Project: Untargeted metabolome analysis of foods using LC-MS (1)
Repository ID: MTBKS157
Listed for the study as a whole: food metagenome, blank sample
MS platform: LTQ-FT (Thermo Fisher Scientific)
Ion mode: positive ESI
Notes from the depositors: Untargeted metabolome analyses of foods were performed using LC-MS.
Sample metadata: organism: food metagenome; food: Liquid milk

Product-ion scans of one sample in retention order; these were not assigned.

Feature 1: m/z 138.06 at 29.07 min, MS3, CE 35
- main peaks [above 10% of base peak]: 109.9859

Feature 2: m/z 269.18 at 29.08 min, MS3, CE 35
- main peaks [above 10% of base peak]: 211.9321,213.1075,253.2436
- other peaks [below 10%]: 119.8338

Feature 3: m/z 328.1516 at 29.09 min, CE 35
- main peaks [above 10% of base peak]: 103.8949,184.1458,310.1797
- other peaks [below 10%]: 172.1437,195.9232,231.2177,250.0600,268.2824,268.9114,274.9489,301.3344

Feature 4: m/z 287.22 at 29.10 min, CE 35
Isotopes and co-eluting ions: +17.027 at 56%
- main peaks [above 10% of base peak]: 199.0541,228.1022,228.8443,233.9363,241.0959,268.9556

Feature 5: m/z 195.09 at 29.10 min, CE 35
- main peaks [above 10% of base peak]: 138.0409,177.0818
- other peaks [below 10%]: 132.8475,151.0238,152.9596,154.0552,162.8576,174.0241

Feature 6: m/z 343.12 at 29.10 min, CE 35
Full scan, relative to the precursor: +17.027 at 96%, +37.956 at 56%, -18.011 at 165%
- main peaks [above 10% of base peak]: 282.4563,324.8260
- other peaks [below 10%]: 325.6119

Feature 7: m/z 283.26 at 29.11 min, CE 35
- main peaks [above 10% of base peak]: 199.1003,247.2659,265.2777
- other peaks [below 10%]: 81.0392,94.9289,121.1072,123.0477,135.0580,155.0208,156.8468,165.1653,167.0576,171.2163,191.0152,195.1618,224.1983,243.8453,255.1937

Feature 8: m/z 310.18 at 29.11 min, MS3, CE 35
- main peaks [above 10% of base peak]: 251.0521
- other peaks [below 10%]: 124.8711,162.9793,181.0648,292.0017

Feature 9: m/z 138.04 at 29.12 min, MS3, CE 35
- main peaks [above 10% of base peak]: 109.9570

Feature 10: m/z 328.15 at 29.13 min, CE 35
- main peaks [above 10% of base peak]: 103.9549,184.0810,310.2147
- other peaks [below 10%]: 196.0392,221.1499,230.2899,250.8931,251.9531,282.0781,288.1740

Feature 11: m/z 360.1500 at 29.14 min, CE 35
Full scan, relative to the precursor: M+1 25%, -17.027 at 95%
- main peaks [above 10% of base peak]: 162.8360,311.0687,320.7170,323.0226,329.2274,341.3125,341.9604,342.9256

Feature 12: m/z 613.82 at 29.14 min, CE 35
- main peaks [above 10% of base peak]: 184.8453,432.8645,467.2911,502.2953,528.2184,542.4921,562.7770,575.8985,604.1519
- other peaks [below 10%]: 332.8361,408.1655,490.9911,503.4340,515.2642

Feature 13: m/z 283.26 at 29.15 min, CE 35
- main peaks [above 10% of base peak]: 123.0119,242.1461,247.2782,255.0435,265.1937
- other peaks [below 10%]: 94.9502,107.1136,109.0589,121.1535,149.1510,150.1349,153.0739,162.9688,181.2016,183.0573,195.0416,213.2057,225.2555,226.8178,232.9312,241.2208,267.1410

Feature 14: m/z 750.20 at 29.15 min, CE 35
- main peaks [above 10% of base peak]: 627.0292

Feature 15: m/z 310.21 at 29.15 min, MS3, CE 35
- main peaks [above 10% of base peak]: 251.0643
- other peaks [below 10%]: 124.7819,162.8443

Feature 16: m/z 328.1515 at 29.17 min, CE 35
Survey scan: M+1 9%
- main peaks [above 10% of base peak]: 104.0358,184.1111,310.2439
- other peaks [below 10%]: 229.0756,251.9679,262.7865,311.3835

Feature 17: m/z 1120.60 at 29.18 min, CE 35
- main peaks [above 10% of base peak]: 539.5320

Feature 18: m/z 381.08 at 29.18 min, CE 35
- main peaks [above 10% of base peak]: 191.2314,201.2277,218.8154,234.9802,344.8785,351.6585,362.8489,363.8409,371.1502
- other peaks [below 10%]: 229.1430,349.2886

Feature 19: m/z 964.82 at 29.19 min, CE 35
- main peaks [above 10% of base peak]: 512.4355,846.2867,854.1996,865.9203,911.6388,946.6519

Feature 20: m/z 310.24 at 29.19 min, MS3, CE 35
- main peaks [above 10% of base peak]: 251.0580
- other peaks [below 10%]: 162.8115,180.9733,194.9243,222.1048,292.1022

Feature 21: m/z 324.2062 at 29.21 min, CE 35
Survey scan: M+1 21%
- main peaks [above 10% of base peak]: 268.2372
- other peaks [below 10%]: 212.1261,260.9724

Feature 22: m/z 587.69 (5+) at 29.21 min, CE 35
- main peaks [above 10% of base peak]: 516.8679,774.8884,1877.3104,1900.1594,1918.9398,1925.9890,1928.7015,1938.5300,1943.6072,1944.5360,1960.2633,1973.2162,1973.9954,1982.2543,1984.7502,1989.6398,1990.6376,1993.3986,1996.2792,1996.9633
- other peaks [below 10%]: 694.6400,1971.6908

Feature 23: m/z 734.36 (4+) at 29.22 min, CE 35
- main peaks [above 10% of base peak]: 633.0651,1868.1320,1880.1575,1943.4342,1959.4601,1961.6727,1965.4833,1966.5203,1968.4147,1969.0792,1976.9166,1984.1145,1985.1770,1986.4929,1987.5344,1988.7416,1991.3660,1993.3973,1994.8407,1999.4965
- other peaks [below 10%]: 836.2670,1981.1168

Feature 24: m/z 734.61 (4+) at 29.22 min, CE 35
- main peaks [above 10% of base peak]: 633.1266,1849.6140,1865.4325,1869.0870,1876.5067,1880.4244,1888.4915,1911.3412,1928.7228,1932.8802,1944.8397,1952.7740,1956.0564,1966.6964,1977.3942,1978.2086,1981.6549,1983.6161,1984.8650,1994.6954,1999.0237
- other peaks [below 10%]: 1992.7152

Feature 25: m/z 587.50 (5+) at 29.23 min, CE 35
- main peaks [above 10% of base peak]: 774.7560,1907.3621,1935.8254,1940.0345,1943.2234,1949.0211,1952.4381,1954.7733,1959.8632,1964.0945,1979.6407,1982.0558,1983.3715,1985.1686,1987.8290,1993.3342,1996.3429,1998.2111
- other peaks [below 10%]: 694.2497,1932.5424,1939.4125,1997.0485

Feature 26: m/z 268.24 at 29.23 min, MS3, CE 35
- main peaks [above 10% of base peak]: 212.1304
- other peaks [below 10%]: 252.2131

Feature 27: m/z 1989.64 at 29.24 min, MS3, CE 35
- main peaks [above 10% of base peak]: 1928.0874,1962.6741,1972.2278,1976.4851,1982.6204,1985.6594,1987.3840
- other peaks [below 10%]: 1878.3489,1930.6533,1933.8650,1940.0862,1946.8340,1955.5054,1959.8040,1965.1934,1966.0874,1967.4250,1969.3606,1974.5608,1978.3240,1980.0186,1989.6619

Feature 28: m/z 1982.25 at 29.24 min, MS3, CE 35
- main peaks [above 10% of base peak]: 1753.1770,1908.6252,1913.1963,1917.5999,1926.3938,1935.4458,1941.0608,1946.0767,1950.6057,1951.5247,1956.5115,1960.7334,1962.2209,1963.3423,1967.0107,1968.2751,1969.1003,1975.4402,1976.1946,1979.0278
- other peaks [below 10%]: 1937.4915,1955.0249

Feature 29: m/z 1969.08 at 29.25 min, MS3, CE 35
- main peaks [above 10% of base peak]: 1831.4893,1839.8645,1849.3608,1886.0356,1894.8582,1896.9333,1911.7007,1914.1763,1922.3806,1931.5854,1941.9922,1946.4585,1948.8535,1949.6594,1961.5435,1963.1316,1965.7542,1966.6819
- other peaks [below 10%]: 1805.3208,1936.9937,1937.9963,1958.9009

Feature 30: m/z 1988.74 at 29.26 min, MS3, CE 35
- main peaks [above 10% of base peak]: 1883.1399,1922.2336,1946.9641,1954.0256,1955.9167,1964.6169,1971.8843,1977.8594,1980.8264,1982.3665,1983.3735,1985.8481,1986.9199
- other peaks [below 10%]: 1884.6243,1898.0242,1917.4431,1920.9202,1925.0710,1954.8625,1958.0120,1958.8684,1977.0671

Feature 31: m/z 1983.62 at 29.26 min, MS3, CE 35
- main peaks [above 10% of base peak]: 1813.5142,1896.5332,1914.7776,1920.3054,1939.2878,1942.6526,1944.2048,1947.8794,1948.5266,1950.5750,1955.6514,1956.4744,1958.4187,1972.3564,1974.0842,1976.8748
- other peaks [below 10%]: 1887.2407,1897.2656,1927.7185,1931.3162,1957.4724,1965.9583

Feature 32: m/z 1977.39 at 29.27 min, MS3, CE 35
- main peaks [above 10% of base peak]: 1823.6731,1855.5020,1886.8113,1916.6768,1924.2754,1927.7830,1932.3782,1935.9810,1940.1882,1945.8845,1947.2244,1953.6301,1954.8501,1959.0625,1961.3181,1964.3977,1965.6450,1968.0999,1970.4070,1971.2332,1973.4951,1975.1858

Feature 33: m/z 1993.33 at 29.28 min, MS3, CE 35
- main peaks [above 10% of base peak]: 1860.1545,1913.1680,1919.0591,1939.8191,1946.2217,1947.8313,1957.6941,1958.5935,1968.0405,1974.8455,1976.0784,1981.3489,1983.8721,1986.9636,1988.8928,1990.9128
- other peaks [below 10%]: 1865.4248,1872.4006,1905.6184,1961.0427,1964.6326,1982.5632

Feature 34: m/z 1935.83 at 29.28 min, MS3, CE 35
- main peaks [above 10% of base peak]: 1779.0483,1805.7451,1813.6411,1815.5061,1830.9092,1852.0654,1858.0972,1862.4900,1865.9619,1872.1692,1882.9326,1886.3237,1897.2336,1901.4043,1902.5833,1905.2786,1912.3333,1913.1414,1921.8618,1924.0227,1924.6313,1931.4285

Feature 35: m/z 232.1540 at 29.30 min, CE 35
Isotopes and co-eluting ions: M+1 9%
- main peaks [above 10% of base peak]: 84.8449,172.9508
- other peaks [below 10%]: 144.0213

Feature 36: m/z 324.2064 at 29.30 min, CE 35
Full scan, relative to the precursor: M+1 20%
- main peaks [above 10% of base peak]: 268.1685
- other peaks [below 10%]: 212.1172,269.2027

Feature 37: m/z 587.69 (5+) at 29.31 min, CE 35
- main peaks [above 10% of base peak]: 516.8619,694.0703,774.6528,1845.3850,1935.8387,1946.3627,1954.5660,1962.1907,1963.1058,1965.8850,1966.5834,1974.0873,1975.9016,1976.8645,1977.8553,1978.6121,1984.5007,1988.9758,1989.8781,1992.3893,1995.0634,1996.0331

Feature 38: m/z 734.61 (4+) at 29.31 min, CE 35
- main peaks [above 10% of base peak]: 633.0518,694.0579,835.7335,1890.6837,1910.1571,1916.7360,1919.2303,1924.5992,1941.0994,1945.1888,1946.9110,1952.0997,1955.5056,1959.0946,1960.4036,1973.6926,1975.1980,1977.8313,1981.0608,1984.7286,1994.9885,1999.0660

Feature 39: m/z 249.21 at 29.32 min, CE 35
- main peaks [above 10% of base peak]: 114.8391,172.9126,231.0959
- other peaks [below 10%]: 159.0733,189.0593,190.9738,203.0686,208.0572,224.9192,240.1223

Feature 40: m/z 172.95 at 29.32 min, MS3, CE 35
- main peaks [above 10% of base peak]: 84.9447
- other peaks [below 10%]: 70.9830,88.9010,123.4466,154.3012,154.9041

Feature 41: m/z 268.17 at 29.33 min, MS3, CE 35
- main peaks [above 10% of base peak]: 212.1568
- other peaks [below 10%]: 120.0492,129.0562,166.1018,184.0146,252.2270

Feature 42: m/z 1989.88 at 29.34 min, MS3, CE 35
- main peaks [above 10% of base peak]: 1859.9695,1903.4387,1929.3442,1936.1858,1941.5071,1944.5583,1951.2546,1955.8616,1962.5364,1968.3445,1970.3496,1979.0911,1986.2185
- other peaks [below 10%]: 1778.5081,1919.9792,1921.3074,1947.4189,1957.5764,1961.6960,1964.2317,1977.3374,1980.1633

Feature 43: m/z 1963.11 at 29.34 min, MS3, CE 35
- main peaks [above 10% of base peak]: 1803.0671,1848.2410,1880.1079,1881.2961,1888.1997,1906.1787,1915.4504,1918.9949,1927.0381,1931.4094,1936.8867,1940.5112,1943.7302,1944.9895,1948.0159,1950.5754,1953.0928,1954.1189,1957.1333,1958.6145
- other peaks [below 10%]: 1923.7678,1935.0818

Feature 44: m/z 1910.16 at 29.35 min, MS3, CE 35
- main peaks [above 10% of base peak]: 1774.1567,1786.0544,1797.8689,1801.9578,1809.8933,1817.1309,1841.8118,1844.4045,1845.9077,1850.4067,1855.8999,1885.2527,1886.8098,1894.1965,1895.2263,1898.7920,1902.4451,1903.6169,1905.4861,1907.1990
- other peaks [below 10%]: 1821.6094,1879.7908

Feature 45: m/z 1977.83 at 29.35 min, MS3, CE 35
- main peaks [above 10% of base peak]: 1906.9805,1923.1721,1947.1665,1953.3728,1965.0037,1966.2678,1969.0696,1970.0730,1971.8064
- other peaks [below 10%]: 1801.8792,1880.4407,1927.1892,1928.4768,1932.4399,1936.9106,1939.7292,1949.1755,1954.2686,1955.3840,1957.5830,1964.2283,1974.4050

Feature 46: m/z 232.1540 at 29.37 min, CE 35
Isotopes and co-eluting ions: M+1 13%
- main peaks [above 10% of base peak]: 173.0465
- other peaks [below 10%]: 143.9511

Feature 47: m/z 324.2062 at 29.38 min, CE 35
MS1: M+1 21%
- main peaks [above 10% of base peak]: 268.1610
- other peaks [below 10%]: 212.0978,308.2780

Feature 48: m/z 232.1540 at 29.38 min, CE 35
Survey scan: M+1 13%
- main peaks [above 10% of base peak]: 84.9628,85.8762,172.9952,174.0800,191.8934,215.0902
- other peaks [below 10%]: 143.9165,145.0788,155.8445,169.0399,187.1479,189.9505,205.0574,208.9269,209.8580,217.7932

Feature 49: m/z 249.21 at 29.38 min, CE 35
- main peaks [above 10% of base peak]: 114.8966,172.9281,174.9623,231.2025,243.2792
- other peaks [below 10%]: 100.9130,116.9499,152.8051,193.2179,199.9984,202.9684,205.1682,208.0716

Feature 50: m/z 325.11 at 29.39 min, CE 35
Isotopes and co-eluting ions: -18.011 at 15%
- main peaks [above 10% of base peak]: 268.1432,269.2198,288.8785
- other peaks [below 10%]: 184.0639,212.0569,213.2703,258.9079,307.1479,308.2091,309.2762

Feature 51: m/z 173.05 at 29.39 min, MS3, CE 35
- main peaks [above 10% of base peak]: 84.9186
- other peaks [below 10%]: 154.7178

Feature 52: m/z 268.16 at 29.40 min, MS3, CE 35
- main peaks [above 10% of base peak]: 212.0435
- other peaks [below 10%]: 156.3094,252.1203

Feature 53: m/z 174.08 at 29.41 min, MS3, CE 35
- main peaks [above 10% of base peak]: 84.8826,85.8100

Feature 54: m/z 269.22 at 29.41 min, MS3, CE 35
- main peaks [above 10% of base peak]: 212.0720,213.0560
- other peaks [below 10%]: 129.0523,225.3093,253.1706

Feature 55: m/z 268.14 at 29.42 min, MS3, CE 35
- main peaks [above 10% of base peak]: 212.0922

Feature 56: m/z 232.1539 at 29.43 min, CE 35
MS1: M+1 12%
- main peaks [above 10% of base peak]: 84.9060,172.9378
- other peaks [below 10%]: 143.9773,154.8295

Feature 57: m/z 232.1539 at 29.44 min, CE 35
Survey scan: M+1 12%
- main peaks [above 10% of base peak]: 84.9487,85.9108,172.9776,174.0087,191.8374
- other peaks [below 10%]: 149.0169,209.7555,215.0173,217.9583

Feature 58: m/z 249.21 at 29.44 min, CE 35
- main peaks [above 10% of base peak]: 132.8491,173.0192,230.9723
- other peaks [below 10%]: 100.8804,121.1019,134.8832,137.0029,202.7663,228.2903

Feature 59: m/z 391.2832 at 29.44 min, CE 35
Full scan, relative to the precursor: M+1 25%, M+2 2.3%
- main peaks [above 10% of base peak]: 148.9918,150.0288,167.0099,168.0677,259.8474,260.9482,261.7426,279.0348

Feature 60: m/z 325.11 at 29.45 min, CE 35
- main peaks [above 10% of base peak]: 268.1837,269.2637
- other peaks [below 10%]: 162.9559,184.0166,212.2155,213.1916,263.2586,288.9386,308.3717,309.7664

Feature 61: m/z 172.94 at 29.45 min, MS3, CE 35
- main peaks [above 10% of base peak]: 84.8580
- other peaks [below 10%]: 70.9749,85.4863,154.7405

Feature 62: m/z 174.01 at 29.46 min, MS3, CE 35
- main peaks [above 10% of base peak]: 84.8454,86.0667
- other peaks [below 10%]: 155.6714

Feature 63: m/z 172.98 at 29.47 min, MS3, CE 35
- main peaks [above 10% of base peak]: 84.9296
- other peaks [below 10%]: 154.3091
